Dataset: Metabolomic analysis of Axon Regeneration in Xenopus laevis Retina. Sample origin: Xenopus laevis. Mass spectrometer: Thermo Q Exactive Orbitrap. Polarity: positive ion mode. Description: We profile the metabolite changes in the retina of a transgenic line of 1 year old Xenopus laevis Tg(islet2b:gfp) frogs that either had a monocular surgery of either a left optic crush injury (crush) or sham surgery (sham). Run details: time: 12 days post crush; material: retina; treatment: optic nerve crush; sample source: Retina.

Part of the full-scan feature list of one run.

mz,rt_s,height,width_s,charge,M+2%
553.3137,888,5.3e5,3,1,-
277.0778,888,5.3e5,3,-,-
375.1619,888,5.2e5,3,1,-
495.0904,888,5.2e5,3,1,-
393.2092,888,5.1e5,3,-,-
432.2802,888,5.1e5,3,1,-
685.3924,888,5.1e5,3,1,-
136.1122,888,5.0e5,3,-,-
488.3577,888,4.9e5,4,1,-
183.1623,888,4.9e5,3,-,-
409.1833,888,4.6e5,3,-,-
322.1353,888,4.5e5,3,-,-
405.0531,888,4.4e5,3,-,-
321.1310,888,4.3e5,3,-,-
129.1388,888,4.3e5,3,-,-
195.1228,888,4.2e5,3,-,-
212.1493,888,4.1e5,3,-,-
118.0866,888,4.1e5,3,-,-
157.1700,888,4.1e5,3,-,-
453.2095,888,4.1e5,3,-,-
188.1646,888,4.0e5,4,-,-
318.2921,888,3.8e5,3,-,-
493.3134,888,3.8e5,3,1,-
271.1516,888,3.8e5,3,-,-
342.3365,888,3.8e5,3,-,-
380.2136,888,3.7e5,3,1,-
141.1023,888,3.6e5,3,-,-
173.0785,888,3.5e5,3,-,-
169.1602,888,3.5e5,4,-,-
476.3063,888,3.5e5,3,-,-
318.2791,888,3.4e5,3,-,-
233.0786,888,3.4e5,3,-,-
403.1932,888,3.4e5,3,1,-
537.3397,888,3.4e5,3,1,-
122.0967,888,3.4e5,3,-,-
372.2590,888,3.4e5,3,-,-
408.2449,888,3.4e5,3,-,-
226.9514,888,3.4e5,4,-,-
270.2791,888,3.3e5,3,-,-
202.1802,888,3.2e5,3,-,-
255.1566,888,3.2e5,4,-,-
174.1852,888,3.2e5,3,-,-
729.4186,888,3.2e5,3,-,-
144.1384,888,3.2e5,3,-,-
174.1489,888,3.2e5,3,-,-
291.2164,888,3.1e5,3,-,-
302.2841,888,3.1e5,3,-,-
158.1540,888,3.0e5,3,-,-
250.2013,888,3.0e5,3,-,-
289.1411,888,3.0e5,3,-,-
350.3263,888,3.0e5,4,-,-
217.0777,888,2.8e5,3,-,-
437.2355,888,2.8e5,3,-,-
222.1700,888,2.7e5,3,-,-
625.3920,888,2.7e5,3,1,-
752.5152,888,2.6e5,3,1,-
348.3259,888,2.6e5,3,-,-
254.2841,888,2.6e5,4,-,-
193.1814,888,2.6e5,3,-,-
329.1932,888,2.5e5,3,-,-
511.0854,888,2.5e5,3,-,-
116.1437,888,2.5e5,3,-,-
581.3657,888,2.5e5,3,1,-
378.1979,888,2.4e5,3,-,-
309.2269,888,2.4e5,3,-,-
590.4260,888,2.3e5,3,1,-
314.3051,888,2.3e5,4,-,-
509.2874,888,2.2e5,3,-,-
254.1961,888,2.2e5,3,-,-
634.4523,888,2.2e5,4,1,-
389.2507,888,2.2e5,3,-,-
472.3629,888,2.2e5,3,-,-
259.1515,888,2.1e5,5,-,-
158.1176,888,2.1e5,4,-,-
172.1332,888,2.1e5,4,-,-
126.1279,888,2.0e5,7,-,-
114.1047,888,2.0e5,3,-,-
364.3418,888,2.0e5,4,-,-
169.1336,888,2.0e5,3,-,-
178.1227,888,1.9e5,3,-,-
366.2847,888,1.9e5,3,-,-
338.1667,888,1.9e5,3,-,-
294.2274,888,1.8e5,3,-,-
239.1488,888,1.8e5,3,-,-
520.3325,888,1.8e5,3,-,-
541.2618,888,1.8e5,3,-,-
228.2686,888,1.8e5,4,-,-
295.0882,888,1.8e5,5,-,-
481.2617,888,1.8e5,3,-,-
185.1594,888,1.7e5,3,-,-
315.1778,888,1.7e5,3,-,-
417.2086,888,1.7e5,3,-,-
392.2134,888,1.7e5,3,-,-
322.2950,888,1.7e5,4,-,-
796.5413,888,1.7e5,5,1,-
355.1241,888,1.7e5,8,-,-
339.1295,888,1.7e5,3,-,-
197.1649,888,1.7e5,3,-,-
449.2871,888,1.7e5,3,-,-
339.1201,888,1.6e5,3,-,-
567.3292,888,1.6e5,4,-,-
366.1980,888,1.6e5,3,-,-
242.2841,888,1.6e5,3,-,-
425.2872,888,1.6e5,3,-,-
368.4250,888,1.6e5,3,-,-
128.1436,888,1.6e5,4,-,-
373.2196,888,1.6e5,3,-,-
611.3558,888,1.5e5,3,-,-
374.3415,888,1.5e5,3,-,-
371.2401,888,1.5e5,3,-,-
270.3153,888,1.5e5,3,-,-
669.4183,888,1.5e5,3,-,-
164.1435,888,1.5e5,3,-,-
231.1203,888,1.4e5,3,-,-
181.1699,888,1.4e5,3,-,-
293.0452,888,1.4e5,3,-,-
320.2947,888,1.4e5,4,-,-
336.3106,888,1.4e5,4,-,-
165.1387,888,1.3e5,9,-,-
114.0665,888,1.3e5,4,-,-
655.3819,888,1.2e5,4,-,-
713.4447,888,1.2e5,3,-,-
272.2947,888,1.2e5,5,-,-
233.1747,888,1.2e5,5,-,-
355.1151,888,1.2e5,7,-,-
507.3292,888,1.2e5,3,-,-
525.2880,888,1.2e5,5,-,-
123.0919,888,1.2e5,12,-,-
421.0479,888,1.2e5,3,-,-
161.1074,888,1.1e5,3,-,-
571.1217,888,1.1e5,3,-,-
380.3366,888,1.1e5,4,1,-
526.4309,888,1.1e5,4,-,-
428.2135,888,1.1e5,3,-,-
82.0532,888,1.1e5,3,-,-
457.1325,888,1.1e5,3,-,-
595.3815,888,1.0e5,9,-,-
422.3836,888,1.0e5,5,-,-
564.3585,888,1.0e5,3,-,-
403.0819,888,1.0e5,3,-,-
597.1318,888,9.7e4,3,-,-
266.1961,888,9.4e4,3,-,-
226.1648,888,9.4e4,5,-,-
458.3473,888,9.4e4,6,-,-
388.3934,888,9.1e4,3,-,-
308.2426,894,1.5e6,4,1,-
217.1044,894,1.5e6,4,-,-
602.2363,894,1.4e6,4,1,-
557.1786,894,1.3e6,4,1,-
130.1590,894,1.3e6,4,-,-
79.9903,894,1.3e6,4,-,-
350.1662,894,1.2e6,4,1,-
268.2114,894,1.2e6,4,1,-
344.2273,894,1.2e6,4,1,-
141.1385,894,1.1e6,4,-,-
620.4358,894,1.1e6,4,1,-
139.1228,894,1.1e6,4,1,-
251.1849,894,1.1e6,4,-,-
196.2058,894,1.1e6,3,1,-
532.3835,894,1.0e6,4,-,-
630.2676,894,1.0e6,4,1,-
193.1334,894,9.9e5,4,-,-
300.3256,894,9.9e5,4,-,-
300.2012,894,9.9e5,4,1,-
576.4097,894,9.8e5,4,1,8
97.0764,894,9.8e5,4,-,-
155.1443,894,9.7e5,4,-,-
387.0865,894,9.6e5,4,1,8
664.4618,894,9.5e5,4,1,-
360.3618,894,9.1e5,4,1,-
337.1458,894,9.0e5,4,-,-
388.2534,894,8.8e5,4,1,-
371.0917,894,8.8e5,4,1,-
313.1979,894,8.7e5,4,-,-
328.2324,894,8.6e5,4,-,-
215.1252,894,8.5e5,4,-,-
326.2531,894,8.0e5,4,-,-
278.0667,894,8.0e5,4,-,-
87.1003,894,8.0e5,4,-,-
432.2797,894,7.9e5,4,1,-
375.1615,894,7.7e5,4,1,-
322.1349,894,7.5e5,4,1,-
118.1228,894,7.5e5,4,-,-
354.2843,894,7.4e5,4,1,-
488.3573,894,7.3e5,4,-,-
495.0898,894,7.2e5,4,1,-
305.1565,894,7.0e5,4,-,-
115.1231,894,6.8e5,4,-,-
87.0922,894,6.7e5,4,-,-
183.1621,894,6.5e5,5,-,-
167.1541,894,6.5e5,4,-,-
119.1180,894,6.4e5,5,-,-
127.1230,894,6.4e5,4,-,-
350.3259,894,6.4e5,4,-,-
708.4882,894,6.2e5,4,1,-
114.1279,894,6.0e5,4,-,-
256.1750,894,5.9e5,4,-,-
116.1072,894,5.9e5,4,-,-
160.1331,894,5.9e5,5,-,-
153.1384,894,5.8e5,4,-,-
277.0773,894,5.8e5,4,-,-
403.1927,894,5.7e5,4,1,-
212.1490,894,5.5e5,4,-,-
380.2131,894,5.5e5,4,1,-
261.1304,894,5.4e5,4,1,-
364.3415,894,5.3e5,4,-,-
173.0783,894,5.2e5,4,-,-
195.1225,894,5.0e5,4,-,-
372.2585,894,5.0e5,4,-,-
278.5685,894,4.9e5,5,-,-
250.2009,894,4.9e5,4,-,-
378.1975,894,4.7e5,4,-,-
150.1276,894,4.7e5,4,-,-
100.1124,894,4.7e5,4,-,-
476.3058,894,4.6e5,4,1,-
222.1697,894,4.6e5,4,-,-
408.2445,894,4.6e5,4,1,-
342.1013,894,4.6e5,5,-,-
405.0527,894,4.2e5,4,1,-
460.2757,894,4.2e5,4,-,-
141.1021,894,4.2e5,4,-,-
752.5146,894,4.1e5,4,1,-
296.2943,894,4.1e5,4,-,-
336.3102,894,3.8e5,4,-,-
346.3100,894,3.8e5,4,-,-
157.1698,894,3.8e5,4,-,-
321.1306,894,3.7e5,4,-,-
479.0951,894,3.7e5,4,1,-
409.1828,894,3.7e5,4,-,-
290.1663,894,3.7e5,8,-,-
365.1566,894,3.7e5,5,1,-
136.1120,894,3.6e5,5,-,-
590.4255,894,3.5e5,4,-,-
118.0864,894,3.4e5,5,-,-
366.2844,894,3.4e5,4,-,-
511.0848,894,3.3e5,4,1,-
417.2083,894,3.3e5,4,1,-
392.2132,894,3.2e5,4,-,-
472.3625,894,3.2e5,4,1,-
520.3320,894,3.2e5,4,-,-
254.1959,894,3.2e5,4,-,-
278.2322,894,3.2e5,4,-,-
174.1851,894,3.1e5,4,-,-
271.1511,894,3.0e5,4,-,-
685.3911,894,3.0e5,5,-,-
81.0453,894,3.0e5,4,-,-
322.2946,894,3.0e5,5,-,-
641.3650,894,2.9e5,4,-,-
444.3310,894,2.9e5,4,1,-
155.1541,894,2.9e5,4,-,-
546.3990,894,2.8e5,4,1,-
342.3361,894,2.8e5,4,-,-
560.4147,894,2.8e5,4,-,-
123.0792,894,2.8e5,4,-,-
553.3126,894,2.7e5,4,-,-
338.1662,894,2.7e5,6,-,-
95.0608,894,2.7e5,4,-,-
294.2270,894,2.7e5,4,-,-
493.3128,894,2.7e5,4,-,-
516.3887,894,2.6e5,4,-,-
366.1977,894,2.6e5,4,-,-
537.3390,894,2.6e5,4,-,-
380.1768,894,2.6e5,4,-,-
329.1928,894,2.5e5,5,-,-
282.2272,894,2.5e5,7,-,-
205.1909,894,2.5e5,6,-,-
368.1769,894,2.5e5,8,-,-
634.4514,894,2.5e5,4,-,-
202.1799,894,2.5e5,4,-,-
416.2846,894,2.5e5,4,-,-
158.1538,894,2.4e5,4,-,-
597.3392,894,2.3e5,4,-,-
295.0877,894,2.3e5,5,-,-
453.2088,894,2.3e5,4,-,-
373.2190,894,2.2e5,4,-,-
144.1381,894,2.2e5,4,-,-
509.2873,894,2.2e5,5,-,-
678.4779,894,2.1e5,4,-,-
796.5406,894,2.1e5,4,1,-
428.3366,894,2.1e5,6,-,-
625.3910,894,2.1e5,4,-,-
291.2158,894,2.0e5,4,-,-
480.3525,894,2.0e5,8,-,-
449.2867,894,2.0e5,4,-,-
378.3572,894,2.0e5,7,-,-
394.3520,894,1.9e5,4,-,-
380.3364,894,1.9e5,4,-,-
705.1337,894,1.8e5,6,-,-
497.2348,894,1.8e5,4,-,-
502.3729,894,1.8e5,4,-,-
224.1854,894,1.8e5,13,-,-
233.0783,894,1.8e5,4,-,-
722.5036,894,1.8e5,4,-,-
90.0918,894,1.8e5,4,-,-
252.2166,894,1.8e5,7,-,-
452.3211,894,1.7e5,4,-,-
183.1935,894,1.6e5,4,-,-
210.1698,894,1.6e5,7,-,-
408.3677,894,1.6e5,4,-,-
101.1077,894,1.5e5,4,-,-
648.4669,894,1.5e5,6,-,-
196.1443,894,1.5e5,6,-,-
84.0643,894,1.5e5,4,-,-
371.2397,894,1.4e5,4,-,-
587.1163,894,1.4e5,8,-,-
368.4244,894,1.4e5,4,-,-
293.1084,894,1.4e5,8,-,-
460.3107,894,1.3e5,5,-,-
564.3583,894,1.3e5,4,-,-
266.1958,894,1.3e5,4,-,-
503.3761,894,1.3e5,5,-,-
482.4043,894,1.2e5,4,-,-
239.1485,894,1.2e5,4,-,-
121.0164,894,1.2e5,8,-,-
458.3467,894,1.2e5,4,-,-
310.2219,894,1.2e5,6,-,-
310.2581,894,1.2e5,6,-,-
457.1317,894,1.1e5,5,-,-
181.1697,894,1.1e5,4,-,-
394.3158,894,1.1e5,5,-,-
766.5300,894,1.1e5,5,-,-
425.2866,894,1.1e5,10,-,-
87.7071,894,1.0e5,9,-,-
424.3626,894,1.0e5,4,-,-
510.4354,894,1.0e5,6,-,-
75.0941,894,1.0e5,5,-,-
87.7097,894,1.0e5,7,-,-
452.3939,894,9.9e4,4,-,-
422.3833,894,9.7e4,5,-,-
87.0922,899,3.6e5,5,-,-
685.3914,899,1.7e5,5,-,-
796.5406,899,1.4e5,4,-,-
132.1019,900,1.4e6,4,-,-
88.1126,900,1.3e6,4,-,-
83.0609,900,1.1e6,4,1,-
298.3100,900,8.2e5,4,1,-
304.2994,900,7.2e5,4,1,-
217.1044,900,6.2e5,4,-,-
256.2995,900,5.8e5,4,1,-
87.1003,900,5.5e5,4,-,-
282.3151,900,5.3e5,4,1,-
79.9903,900,4.6e5,5,-,-
155.1443,900,4.0e5,4,-,-
337.1459,900,3.9e5,4,-,-
300.3256,900,3.5e5,6,-,-
203.1753,900,3.4e5,5,-,-
127.1230,900,3.0e5,4,-,-
118.1228,900,3.0e5,4,-,-
167.1541,900,2.8e5,4,-,-
215.1252,900,2.4e5,5,-,-
116.1072,900,2.1e5,4,-,-
103.0951,900,2.0e5,4,-,-
95.0608,900,2.0e5,4,-,-
150.1276,900,1.9e5,4,-,-
160.1331,900,1.9e5,4,-,-
346.3099,900,1.7e5,5,-,-
296.2944,900,1.7e5,6,-,-
119.1181,900,1.6e5,6,-,-
365.1567,900,1.5e5,5,-,-
321.1305,900,1.4e5,6,-,-
342.3361,900,1.3e5,4,-,-
255.1563,900,1.1e5,6,-,-
301.0748,900,1.1e5,6,-,-
453.2089,900,1.1e5,5,-,-
101.1077,900,1.1e5,4,-,-
136.1120,900,1.0e5,6,-,-
188.1644,900,9.9e4,4,-,-
318.2787,900,9.3e4,4,-,-
